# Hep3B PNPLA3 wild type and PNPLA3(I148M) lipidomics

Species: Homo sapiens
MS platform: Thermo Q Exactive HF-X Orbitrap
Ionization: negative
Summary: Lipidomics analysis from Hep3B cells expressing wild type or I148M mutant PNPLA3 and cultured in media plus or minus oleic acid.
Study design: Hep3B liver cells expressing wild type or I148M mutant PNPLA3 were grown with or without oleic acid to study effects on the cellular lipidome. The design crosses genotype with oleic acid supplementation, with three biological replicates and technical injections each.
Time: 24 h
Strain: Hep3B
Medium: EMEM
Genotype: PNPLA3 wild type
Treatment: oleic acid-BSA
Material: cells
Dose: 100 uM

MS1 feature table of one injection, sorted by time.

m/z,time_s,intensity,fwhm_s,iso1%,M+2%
925.5992,789,1.1e5,7,-,-
804.5057,789,9.7e4,13,-,-
820.5626,789,9.0e4,6,-,-
852.5764,789,8.4e4,14,-,-
907.6250,789,6.5e4,13,-,-
843.5382,790,2.1e5,8,78,-
704.5233,790,1.9e5,10,45,-
804.6465,790,1.0e5,5,-,-
922.5799,790,9.9e4,11,-,-
1565.1568,790,8.8e4,8,-,-
831.0308,790,8.0e4,6,52,-
744.5990,790,5.4e4,4,-,-
496.4814,790,4.8e4,7,-,-
243.1601,790,4.6e4,20,-,-
1616.1830,791,1.1e5,12,84,-
847.5847,791,7.1e4,13,-,-
236.1051,791,6.8e4,13,-,-
1574.1333,791,6.0e4,8,-,-
816.5697,792,2.4e5,27,-,-
960.5504,792,1.4e5,25,75,-
967.5691,792,1.2e5,23,53,-
748.6169,792,5.9e4,5,-,-
248.9525,792,4.4e4,5,-,-
813.5497,793,1.0e5,25,-,-
779.6197,793,8.4e4,10,-,-
1017.8376,793,5.9e4,12,-,-
742.9233,794,8.7e4,6,-,-
878.5891,794,7.7e4,28,-,-
474.2862,794,4.9e4,8,-,-
856.5291,795,1.8e5,16,52,-
940.4859,795,1.1e5,13,43,-
748.4723,795,8.2e4,7,-,-
736.6790,795,8.1e4,7,-,-
838.5971,795,8.0e4,13,62,-
736.5853,795,7.1e4,22,-,-
748.5702,795,5.9e4,18,-,-
817.5743,795,5.4e4,15,-,-
850.5599,795,5.2e4,13,-,-
1596.1195,795,5.2e4,9,-,-
878.5138,796,3.3e5,10,55,-
872.4974,796,2.9e5,10,55,-
863.5661,796,2.6e5,6,-,-
1379.8416,796,2.2e5,6,77,44
1097.8603,796,1.2e5,18,-,-
214.4414,796,1.1e5,18,-,-
1530.1363,796,9.8e4,12,-,-
914.5519,796,7.0e4,13,-,-
743.1738,796,6.5e4,6,-,-
313.2383,796,6.4e4,17,-,-
822.5653,796,6.0e4,18,-,-
1486.0841,796,1.9e5,5,75,30
1503.1190,796,1.4e5,10,45,-
483.4418,796,1.0e5,43,-,-
826.5012,796,9.6e4,15,69,-
1512.0970,796,6.6e4,9,-,-
830.1508,796,6.0e4,14,-,-
804.1608,796,5.2e4,6,-,-
227.0922,796,4.5e4,29,-,-
215.1285,796,4.5e4,11,-,-
788.5015,796,4.4e4,4,-,-
1192.7567,797,2.0e5,8,72,-
946.5011,797,9.6e4,10,72,-
1597.1217,797,6.1e4,9,-,-
765.5277,797,6.0e4,11,-,-
242.1759,797,5.7e4,15,-,-
1008.4737,797,4.9e4,7,-,-
218.8774,797,4.6e4,14,-,-
645.1504,797,4.4e4,17,-,-
825.6342,798,6.0e4,16,-,-
888.5411,798,4.5e4,14,-,-
1480.8905,799,3.5e5,6,88,35
1014.4880,799,4.7e4,3,-,-
915.5980,800,3.9e5,7,49,-
801.5724,800,3.7e5,9,-,-
966.5663,800,2.0e5,27,-,-
462.3226,800,5.6e4,8,-,-
1221.7852,800,4.8e4,9,-,-
1096.5224,800,4.8e4,11,-,-
804.6470,800,4.4e4,14,-,-
853.6447,801,2.2e5,18,-,-
762.5997,801,1.9e5,21,-,-
940.5509,801,1.4e5,31,-,-
840.5747,801,1.2e5,12,55,-
811.5800,801,1.1e5,18,-,-
800.5605,801,8.8e4,9,-,-
686.5738,801,6.5e4,7,-,-
868.6080,801,5.5e4,26,-,-
831.0166,801,5.0e4,13,-,-
918.5553,801,4.6e4,14,-,-
1002.5214,801,4.6e4,16,-,-
843.5933,802,8.1e4,27,-,-
1034.5535,802,7.4e4,27,-,-
830.6642,802,5.0e4,11,-,-
838.5988,802,4.9e4,9,-,-
869.5636,802,4.8e4,7,-,-
761.5170,802,4.8e4,23,-,-
957.5693,802,3.6e5,7,53,23
862.5972,802,1.4e5,15,-,-
1025.5574,802,1.0e5,5,62,-
803.6267,802,9.1e4,20,-,-
